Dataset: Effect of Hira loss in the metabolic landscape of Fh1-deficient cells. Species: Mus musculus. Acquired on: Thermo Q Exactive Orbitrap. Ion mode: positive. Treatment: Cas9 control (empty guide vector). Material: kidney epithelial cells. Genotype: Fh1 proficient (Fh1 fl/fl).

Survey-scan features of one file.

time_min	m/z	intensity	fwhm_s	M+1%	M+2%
1.78	168.069	4.7e5	23	-	-
1.78	139.050	4.3e5	27	-	-
1.78	127.086	3.3e5	12	-	-
1.78	216.066	2.5e5	25	-	-
1.80	141.113	5.4e5	28	-	-
1.80	113.090	4.7e5	15	-	-
1.80	425.177	4.5e5	17	-	-
1.80	270.148	3.9e5	21	-	-
1.80	316.161	3.0e5	12	-	-
1.80	201.087	2.5e5	8	-	-
1.82	323.174	6.8e5	21	-	-
1.82	118.122	6.4e5	6	-	-
1.82	98.983	3.6e5	12	-	-
1.82	176.092	3.1e5	10	-	-
1.82	136.087	2.6e5	15	-	-
1.82	90.055	2.5e5	7	-	-
1.82	764.596	2.3e5	8	-	-
1.84	257.153	1.8e6	21	-	-
1.84	195.088	8.4e5	24	-	-
1.84	188.175	6.4e5	22	-	-
1.84	511.377	5.9e5	39	-	-
1.84	171.076	5.2e5	12	-	-
1.84	212.075	4.3e5	21	-	-
1.84	446.167	4.2e5	15	-	-
1.84	132.065	4.0e5	9	-	-
1.84	842.660	2.6e5	17	-	-
1.84	864.643	2.6e5	7	-	-
1.86	315.158	1.9e6	24	-	-
1.86	88.076	1.5e6	13	-	-
1.86	261.144	1.1e6	14	-	-
1.86	236.073	4.8e5	16	-	-
1.86	332.999	4.0e5	44	-	-
1.86	109.076	3.3e5	24	-	-
1.86	371.357	2.7e5	16	-	-
1.88	141.066	9.9e5	14	-	-
1.88	656.251	8.9e5	19	32	-
1.88	262.165	6.1e5	9	-	-
1.88	302.305	5.1e5	21	-	-
1.88	369.383	4.6e5	22	-	-
1.88	82.955	2.6e5	8	-	-
1.88	156.081	2.4e5	12	-	-
1.88	376.059	2.4e5	43	-	-
1.88	405.172	2.3e5	15	-	-
1.90	424.185	6.9e5	29	-	-
1.90	816.638	6.3e5	20	-	-
1.90	235.080	5.3e5	28	-	-
1.90	229.154	4.7e5	12	-	-
1.90	247.246	4.1e5	31	-	-
1.90	791.624	2.5e5	16	-	-
1.90	841.648	2.2e5	13	-	-
1.92	326.377	2.0e6	20	23	-
1.92	178.122	3.8e5	27	-	-
1.94	445.164	2.4e6	21	-	-
1.94	250.051	1.0e6	29	-	-
1.94	114.055	5.2e5	17	-	-
1.94	98.984	4.3e5	12	-	-
1.94	346.031	4.0e5	56	-	-
1.94	140.011	3.2e5	27	-	-
1.94	130.159	2.2e5	16	-	-
1.98	212.115	3.1e5	10	-	-
1.98	275.103	3.0e5	10	-	-
1.98	461.138	2.4e5	8	-	-
1.99	219.097	8.0e5	20	-	-
1.99	332.331	4.5e5	20	-	-
1.99	215.070	4.5e5	21	-	-
1.99	81.394	2.9e5	13	-	-
1.99	208.133	2.8e5	24	-	-
2.01	130.123	4.6e5	42	-	-
2.01	84.284	2.8e5	14	-	-
2.01	396.216	2.2e5	16	-	-
2.01	82.955	2.2e5	6	-	-
2.03	253.154	2.5e5	29	-	-
2.05	115.123	2.7e5	31	-	-
2.07	79.021	2.3e6	14	-	-
2.07	304.299	3.2e5	19	-	-
2.09	118.086	1.6e6	24	-	-
2.15	167.093	4.3e5	17	-	-
2.23	301.293	7.7e5	53	-	-
2.23	250.988	2.9e5	35	-	-
2.25	91.054	2.3e5	15	-	-
2.34	276.195	5.0e5	41	-	-
2.34	228.196	2.3e5	33	-	-
2.36	428.275	2.6e6	28	-	-
2.36	353.207	4.0e5	86	-	-
2.36	221.169	2.5e5	20	-	-
2.38	218.211	4.7e5	13	-	-
2.40	414.259	7.4e5	18	-	-
2.40	370.233	3.5e5	85	-	-
2.40	214.086	2.6e5	15	-	-
2.42	190.957	6.7e5	17	-	-
2.46	130.086	1.1e6	11	-	-
2.46	429.278	6.1e5	40	19	-
2.46	272.258	5.8e5	13	-	-
2.48	86.096	1.2e6	12	-	-
2.48	316.175	5.0e5	17	-	-
2.48	271.165	3.8e5	47	-	-
2.48	421.233	2.4e5	34	-	-
2.50	257.149	2.3e6	28	13	-
2.50	207.124	1.7e6	20	9	-
2.50	215.070	1.3e6	8	13	-
